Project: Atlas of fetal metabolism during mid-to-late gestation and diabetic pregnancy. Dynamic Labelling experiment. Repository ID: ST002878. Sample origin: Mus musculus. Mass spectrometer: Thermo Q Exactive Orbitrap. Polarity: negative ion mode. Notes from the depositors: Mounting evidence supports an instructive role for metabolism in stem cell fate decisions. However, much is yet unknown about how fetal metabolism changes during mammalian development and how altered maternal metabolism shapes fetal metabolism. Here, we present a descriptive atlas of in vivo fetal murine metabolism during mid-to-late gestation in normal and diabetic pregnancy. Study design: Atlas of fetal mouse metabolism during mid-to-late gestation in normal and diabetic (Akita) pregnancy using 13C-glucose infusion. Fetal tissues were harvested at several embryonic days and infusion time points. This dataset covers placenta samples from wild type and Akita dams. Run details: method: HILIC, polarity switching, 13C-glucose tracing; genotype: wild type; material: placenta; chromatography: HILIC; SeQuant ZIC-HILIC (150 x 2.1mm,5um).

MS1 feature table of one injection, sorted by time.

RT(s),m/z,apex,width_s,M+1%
1373,120.0187,6.8e4,118,-
1373,151.0497,6.8e4,141,-
1373,116.0238,6.6e4,170,-
1373,176.0449,6.1e4,85,-
1373,193.0716,6.1e4,105,-
1373,453.8479,6.1e4,16,-
1373,177.0766,5.9e4,219,-
1373,93.0079,5.7e4,98,-
1373,100.0388,5.5e4,144,-
1373,85.0028,5.4e4,59,-
1373,94.0283,5.1e4,163,-
1373,154.0605,5.1e4,121,-
1373,126.0292,4.9e4,134,-
1373,153.0289,4.8e4,111,-
1373,155.0445,4.7e4,115,-
1373,84.0076,4.7e4,88,-
1373,162.0293,4.2e4,121,-
1373,141.0653,4.2e4,95,-
1373,137.0451,3.8e4,82,-
1373,112.0024,3.7e4,62,-
1373,180.0399,3.7e4,118,-
1373,127.0133,3.6e4,138,-
1373,194.0556,3.4e4,62,-
1373,188.0562,3.2e4,141,-
1373,94.0031,3.1e4,69,-
1373,79.0286,2.5e4,144,-
1373,127.0384,2.4e4,138,-
1373,138.0544,2.3e4,186,-
1373,417.8597,2.3e4,30,-
1373,221.0666,2.2e4,49,-
1373,154.0493,2.1e4,167,-
1373,99.0548,1.9e4,118,-
1373,207.0504,1.8e4,102,-
1377,123.0547,1.8e5,147,-
1377,145.0504,1.7e5,203,-
1377,124.0500,1.5e5,151,-
1377,131.0348,1.4e5,199,-
1377,133.0503,1.3e5,147,-
1377,146.0343,1.3e5,98,-
1377,162.0656,1.2e5,147,-
1377,121.0503,1.2e5,265,-
1377,157.0504,1.1e5,199,-
1377,72.0076,1.1e5,115,-
1377,171.0659,1.1e5,216,-
1377,134.9839,9.8e4,73,-
1377,159.0660,9.1e4,167,-
1377,189.0766,8.7e4,219,-
1377,138.0656,8.2e4,147,-
1377,135.0547,8.0e4,170,-
1377,202.0719,7.3e4,124,-
1377,147.0660,7.2e4,212,-
1377,82.0395,6.7e4,151,-
1377,144.0551,6.5e4,141,-
1377,201.0766,5.5e4,183,-
1377,115.0497,5.1e4,118,-
1377,146.0707,4.9e4,219,-
1377,174.0657,4.5e4,193,-
1377,108.0551,4.4e4,206,-
1377,90.0082,4.3e4,82,-
1377,198.0768,3.9e4,30,-
1377,151.0608,3.9e4,111,-
1377,143.0446,3.8e4,89,-
1377,186.0769,3.7e4,288,-
1377,122.9612,3.7e4,44,-
1377,216.0876,3.7e4,144,-
1377,277.1828,3.5e4,20,-
1377,173.0815,3.4e4,235,-
1377,87.0548,3.4e4,144,-
1377,228.0876,3.1e4,105,-
1377,134.0706,2.8e4,163,-
1377,135.0660,2.7e4,89,-
1377,96.0552,2.7e4,49,-
1377,212.0918,2.6e4,23,-
1377,244.0827,2.4e4,30,-
1377,110.0708,1.8e4,460,-
1380,269.2475,2.0e5,10,-
1380,473.2800,1.9e5,10,-
1380,77.9681,1.7e5,16,-
1380,305.2141,1.6e5,10,-
1380,176.9401,1.6e5,16,-
1380,96.9833,1.3e5,13,-
1380,241.2159,1.2e5,13,-
1380,94.9822,1.1e5,13,-
1380,94.9760,1.1e5,20,-
1380,156.9532,1.1e5,13,-
1380,78.9653,1.1e5,16,-
1380,246.8966,9.1e4,10,-
1380,260.1279,9.0e4,13,-
1380,272.8820,8.4e4,10,-
1380,291.1987,7.6e4,13,-
1380,173.9558,7.3e4,16,-
1380,297.2419,6.9e4,13,-
1380,232.9233,6.7e4,13,-
1380,100.0000,6.7e4,30,-
1380,299.2577,6.5e4,13,-
1380,174.9531,5.8e4,13,-
1380,94.9817,5.8e4,16,-
1380,180.9246,5.5e4,10,-
1380,384.8739,5.1e4,29,-
1380,434.8529,5.0e4,29,-
1380,286.8892,5.0e4,10,-
1380,216.9329,4.8e4,23,-
1380,82.9731,4.7e4,30,-
1380,540.8171,4.5e4,20,-
1380,118.0030,3.6e4,16,-
1380,331.8921,3.5e4,26,-
1380,166.0452,3.3e4,59,-
1380,351.8881,3.0e4,26,-
1380,208.0964,1.7e4,68,-
1383,226.1798,1.9e5,13,-
1383,221.1532,1.8e5,13,-
1383,170.1169,1.8e5,17,-
1383,292.1906,1.8e5,13,-
1383,220.1454,1.5e5,13,-
1383,290.0279,1.3e5,33,-
1383,109.9404,1.2e5,17,-
1383,139.9365,1.0e5,10,-
1383,207.1376,9.9e4,13,-
1383,381.2012,9.3e4,20,-
1383,79.9553,8.9e4,20,-
1383,96.9680,8.8e4,30,-
1383,272.0174,8.8e4,20,-
1383,126.9034,4.8e4,47,-
1383,111.9358,4.7e4,17,-
1383,250.0353,4.1e4,43,-
1383,280.9411,3.4e4,53,-
1383,167.0521,3.4e4,33,-
1383,168.0567,3.3e4,30,-
1383,308.9716,2.8e4,13,-
1383,646.7813,2.1e4,106,-
1383,404.8701,1.9e4,36,-
1386,331.2659,1.7e5,16,18
1386,235.1801,1.5e5,16,-
1386,114.9346,1.5e5,23,-
1386,133.0642,1.1e5,13,-
1386,200.9558,1.1e5,50,-
1386,266.9279,1.0e5,60,-
1386,116.9328,5.3e4,72,-
1386,108.0202,4.6e4,23,-
1386,94.9758,3.9e4,36,-
1386,141.9360,2.5e4,20,-
1386,153.0904,1.4e4,53,-
1390,306.9203,6.8e4,60,-
1390,240.9484,6.7e4,56,-
1390,372.8914,5.9e4,60,-
1390,332.8994,2.5e4,53,-
1390,167.1173,1.6e4,17,-
1390,262.1437,1.3e4,152,-
1390,191.0181,1.3e4,30,-
1390,150.0002,1.2e4,27,-
1393,163.1111,1.2e5,13,-
1393,438.8631,2.8e4,60,-
1393,346.9126,2.0e4,30,-
1393,160.9633,1.5e4,20,-
1393,129.0177,1.4e4,159,-
1393,210.0790,1.3e4,90,-
1393,378.9843,1.2e4,24,-
1393,131.0697,1.2e4,41,-
1393,386.8790,1.2e4,17,-
1396,79.9554,4.5e4,264,-
1396,183.0799,3.1e4,17,-
1396,228.9424,2.8e4,89,-
1396,131.9662,1.1e4,52,-
1396,91.6371,1.1e4,35,-
1400,224.0815,1.8e4,30,-
1403,792.2374,1.3e4,55,-
1407,152.0370,3.2e4,55,-
1407,772.2413,1.2e4,31,-
1407,159.1011,1.1e4,35,-
1410,166.0164,1.6e4,45,-
1410,767.4098,1.3e4,18,-
1414,133.9901,1.4e4,41,-
1414,845.2184,1.2e4,28,-
1417,122.9614,2.5e4,110,-
1417,122.9622,1.5e4,14,-
1417,173.1167,1.5e4,166,-
1421,178.0528,2.9e4,99,-
1421,199.9537,9.6e3,41,-
1421,138.9423,9.5e3,45,-
1421,484.8480,9.2e3,14,-
1424,120.9948,4.4e4,86,-
1424,116.0337,9.4e3,28,-
1428,180.0320,6.3e4,141,-
1428,405.0284,1.5e4,48,-
1428,461.1577,1.2e4,69,-
1428,224.0914,9.0e3,55,-
1431,136.9898,2.0e4,145,-
1431,100.9244,1.4e4,173,-
1431,155.0334,1.2e4,73,-
1431,116.9192,1.0e4,38,-
1431,331.8921,1.0e4,62,-
1434,108.0197,1.5e4,34,-
1434,215.0912,1.2e4,100,-
1434,878.7019,1.0e4,14,-
1438,162.9520,2.3e4,79,-
1438,403.0280,2.1e4,62,-
1438,562.7964,9.9e3,34,-
1438,96.9911,9.7e3,14,-
1441,330.1697,1.3e4,138,-
1441,215.1639,8.8e3,24,-
1445,150.0003,1.1e4,27,-
1445,181.0854,8.3e3,28,-
1448,183.0234,1.1e4,28,-
1448,116.9579,9.6e3,17,-
1452,145.0499,2.6e4,63,-
1452,131.0348,2.1e4,186,-
1452,640.7771,1.8e4,213,-
1452,133.0391,1.2e4,107,-
1452,125.0956,1.1e4,38,-
1452,341.1774,1.1e4,48,-
1452,172.0605,1.1e4,45,-
1452,187.1324,1.1e4,41,-
1452,139.0496,1.1e4,35,-
1452,126.0544,1.0e4,69,-
1455,124.0057,2.9e4,149,-
1455,210.1121,1.3e4,114,-
1455,142.9222,1.2e4,142,-
1455,172.1408,1.1e4,73,-
1455,801.8369,1.0e4,24,-
1455,298.1548,9.1e3,45,-
1455,154.0606,8.9e3,34,-
1459,227.1639,1.6e4,237,-
1459,325.1543,1.0e4,24,-
1459,342.9109,1.0e4,31,-
1459,266.1500,1.0e4,42,-
1459,164.0449,8.2e3,17,-
1462,108.0198,1.1e4,45,-
1462,153.0904,1.1e4,69,-
1462,159.1010,9.0e3,52,-
1472,228.9421,2.4e4,17,-
1472,169.0854,1.5e4,163,-
1472,248.9720,1.2e4,63,-
1472,149.0591,1.1e4,135,-
1479,162.9514,2.6e4,49,-
1479,327.1787,9.8e3,35,-
1483,146.0707,1.8e4,158,-
1483,173.0812,1.3e4,24,-
1483,185.0440,1.2e4,107,-
1483,131.0697,9.7e3,52,-
1486,193.0490,1.0e4,83,-
1486,313.1632,1.0e4,38,-
1490,145.0502,3.9e4,59,-
1490,175.0609,1.7e4,117,-
1490,110.0425,1.5e4,35,-
1490,279.2316,1.4e4,138,-
1490,134.0707,1.4e4,52,-
1490,340.2016,1.2e4,73,-
1490,119.0235,1.0e4,38,-
1490,115.0497,9.7e3,52,-
1493,191.1061,1.3e4,135,-
1493,208.0964,1.2e4,103,-
1493,270.9273,8.7e3,24,-
1500,253.2161,1.4e4,176,-
1500,109.0279,9.3e3,52,-
1504,801.8372,1.1e4,38,-
1504,168.9714,9.6e3,14,-
1507,82.9731,4.2e4,35,-
1507,188.9464,1.9e4,17,-
1507,351.8881,1.5e4,21,-
1507,79.8632,1.1e4,93,-
1507,735.8644,1.0e4,21,-
1507,187.0961,1.0e4,14,-
1514,162.9513,3.1e4,45,-
1514,122.0343,1.9e4,186,-
1514,186.0768,1.4e4,83,-
1514,155.0890,1.2e4,101,-
1514,125.0956,1.1e4,48,-
1514,123.0183,1.1e4,34,-
1518,789.7349,1.7e4,86,-
1518,213.1480,1.5e4,233,-
1518,240.1421,1.5e4,237,-
1518,108.0194,1.2e4,41,-
1518,461.1579,1.1e4,59,-
1518,162.9676,1.1e4,55,-
1518,138.0544,8.8e3,34,-
1524,173.0811,1.4e4,34,-
1524,898.7017,1.3e4,28,-
1524,159.1010,1.0e4,27,-
1531,188.9473,2.5e4,28,-
1531,150.0002,1.2e4,38,-
1531,177.0766,1.1e4,31,-
1531,150.0293,8.9e3,24,-
1535,286.8891,1.1e4,65,-
1538,825.0559,1.6e4,31,-
1538,79.8630,1.3e4,24,-
1542,188.9288,2.9e4,27,-
1545,792.7379,1.4e4,83,-
1545,122.9721,1.2e4,55,-
1545,280.2634,1.2e4,126,-
1548,91.6373,1.9e4,152,-
1548,975.1764,1.3e4,21,-
1548,185.0439,1.1e4,44,-
1548,116.0782,1.0e4,135,-
1552,269.1020,1.5e4,220,-
1552,169.1217,1.3e4,176,-
1555,334.9152,1.9e4,68,-
1555,461.1579,1.1e4,27,-
1559,228.9458,1.8e4,38,-
1559,187.0960,1.4e4,34,-
1559,171.9548,1.1e4,31,-
1562,162.9513,4.1e4,65,-
1562,984.1685,1.3e4,38,-
1565,79.8632,1.4e4,27,-
1565,637.2896,1.3e4,58,-
1565,175.0609,1.3e4,20,-
1565,241.0708,1.1e4,34,-
1565,210.1121,9.9e3,17,-
1569,227.0911,1.5e4,220,-
1569,96.9910,1.0e4,75,-
1572,103.4113,1.4e4,138,-
1572,167.9590,1.2e4,85,-
1576,228.9399,5.3e4,96,-
1576,188.9454,3.1e4,112,-
1576,400.8935,2.2e4,79,-
1576,951.1832,1.1e4,51,-
1576,185.9628,9.0e3,24,-
1579,282.2506,1.4e4,41,-
1583,79.8632,1.5e4,34,-
1586,269.9449,1.7e4,88,-
1586,683.7700,1.5e4,27,-
1586,159.1010,1.2e4,20,-
1586,129.9986,1.1e4,37,-
1589,162.9514,4.5e4,44,-
1589,206.9586,1.6e4,27,-
1589,173.1167,1.1e4,34,-
1593,294.9197,2.0e4,48,-
1593,145.0502,1.9e4,41,-
1593,169.0854,1.4e4,51,-
1593,155.0890,1.0e4,27,-
1596,803.0659,2.1e4,31,-
1596,242.1748,1.7e4,233,-
1596,450.8620,1.7e4,157,-
1596,896.0321,1.3e4,17,-
1596,138.0657,1.1e4,27,-
1599,91.6372,2.0e4,51,-
1599,175.0610,1.2e4,23,-
1599,975.1771,1.2e4,44,-
1599,224.0913,1.1e4,34,-
1603,228.9417,5.6e4,174,-
1603,732.4225,1.3e4,34,-
1606,228.9458,2.2e4,51,-
1606,400.8935,2.2e4,14,-
1606,909.0289,1.7e4,58,-
1606,187.0599,1.4e4,44,-
1606,838.7207,1.3e4,27,-
1606,96.9834,1.3e4,54,-
1606,211.1326,1.2e4,55,-
1606,313.0130,1.2e4,44,-
1606,262.1438,1.1e4,41,-
1606,73.9761,9.6e3,34,-
1613,165.9717,1.6e4,34,-
1613,279.2316,1.4e4,68,-
1613,116.0337,1.4e4,24,-
1613,70.3109,9.1e3,82,-
1617,522.8033,1.5e4,143,-
1617,103.4113,1.3e4,51,-
1617,480.8505,1.0e4,44,-
1620,162.9518,4.7e4,44,-
1620,408.8527,2.0e4,130,-
1620,116.9579,1.1e4,20,-
1620,185.9630,1.1e4,17,-
1620,83.7239,9.8e3,41,-
1620,266.1499,8.9e3,31,-
1623,122.9613,3.6e4,161,-
1623,860.3766,1.9e4,95,-
1623,253.0853,1.5e4,58,-
1626,896.0320,1.4e4,41,-
1626,931.0197,1.2e4,51,-
1626,315.0535,1.2e4,75,-
1626,135.0659,1.2e4,20,-
1630,82.9731,7.3e4,133,-
1630,825.0557,1.7e4,55,83
1630,121.0391,1.2e4,37,-
1630,171.9549,1.1e4,31,-
1630,131.0697,1.1e4,21,-
1633,838.3865,2.0e4,129,-
1633,852.7085,1.7e4,71,-
1633,239.9352,1.4e4,92,-
1633,760.7505,1.2e4,34,-
1633,108.0551,1.1e4,27,-
1637,833.2748,1.4e4,17,-
1637,140.9839,1.3e4,31,-
1637,146.0708,1.2e4,41,-
1637,321.9130,1.1e4,105,-
1640,720.7627,1.5e4,75,-
1640,100.9875,1.3e4,143,-
1640,264.1589,1.3e4,24,-
1640,129.0177,1.2e4,31,-
1640,236.9467,1.2e4,54,-
1644,122.9617,3.7e4,61,-
1644,975.1782,1.3e4,27,-
1644,144.0550,1.2e4,27,-
1644,183.1010,1.1e4,27,-
1647,240.1421,1.6e4,27,-
1647,874.0414,1.4e4,24,-
1647,378.9846,1.1e4,72,-
1650,984.1690,1.5e4,61,-
1650,376.9049,1.4e4,112,-
1657,179.0546,1.2e4,21,-
1657,213.1480,1.1e4,20,-
1657,207.0484,1.1e4,24,-
1664,673.7624,1.3e4,30,-
1668,82.9731,7.2e4,27,-
